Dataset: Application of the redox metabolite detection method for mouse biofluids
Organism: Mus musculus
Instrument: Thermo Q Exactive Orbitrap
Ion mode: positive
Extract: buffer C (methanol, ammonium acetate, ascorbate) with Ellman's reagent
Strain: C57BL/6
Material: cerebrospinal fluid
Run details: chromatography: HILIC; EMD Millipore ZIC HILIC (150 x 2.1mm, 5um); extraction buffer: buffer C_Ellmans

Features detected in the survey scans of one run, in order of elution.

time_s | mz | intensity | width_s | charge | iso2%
659 | 154.050 | 2.4e4 | 18 | - | -
661 | 101.071 | 8.6e4 | 59 | - | -
661 | 74.098 | 5.3e4 | 17 | - | -
661 | 148.025 | 4.4e4 | 96 | - | -
661 | 111.055 | 4.3e4 | 50 | - | -
661 | 84.044 | 4.1e4 | 11 | - | -
661 | 124.041 | 4.0e4 | 74 | - | -
661 | 126.055 | 3.5e4 | 15 | - | -
661 | 123.080 | 2.8e4 | 13 | - | -
661 | 127.087 | 2.4e4 | 22 | - | -
661 | 140.118 | 2.4e4 | 9 | - | -
661 | 220.177 | 2.3e4 | 15 | - | -
661 | 332.005 | 2.2e4 | 15 | - | -
663 | 395.999 | 9.7e4 | 22 | - | -
663 | 170.117 | 3.0e4 | 22 | - | -
663 | 131.118 | 2.8e4 | 26 | - | -
663 | 364.136 | 2.4e4 | 11 | - | -
665 | 297.057 | 3.1e4 | 48 | - | -
665 | 143.154 | 3.0e4 | 15 | - | -
665 | 512.415 | 2.9e4 | 9 | - | -
665 | 262.907 | 2.6e4 | 11 | - | -
668 | 291.129 | 1.2e5 | 13 | - | -
668 | 90.091 | 7.3e4 | 46 | - | -
668 | 218.984 | 4.1e4 | 37 | - | -
668 | 166.097 | 3.8e4 | 160 | - | -
668 | 102.091 | 3.3e4 | 105 | - | -
668 | 336.310 | 3.2e4 | 28 | - | -
668 | 222.112 | 2.9e4 | 35 | - | -
668 | 238.180 | 2.8e4 | 42 | - | -
668 | 125.096 | 2.7e4 | 15 | - | -
668 | 476.321 | 2.7e4 | 24 | - | -
668 | 116.107 | 2.6e4 | 22 | - | -
668 | 518.432 | 2.5e4 | 13 | - | -
668 | 400.254 | 2.3e4 | 22 | - | -
668 | 289.273 | 2.2e4 | 11 | - | -
668 | 212.164 | 2.2e4 | 9 | - | -
668 | 408.368 | 2.2e4 | 13 | - | -
668 | 193.122 | 2.0e4 | 18 | - | -
668 | 372.939 | 1.8e4 | 11 | - | -
670 | 118.086 | 1.3e5 | 9 | - | -
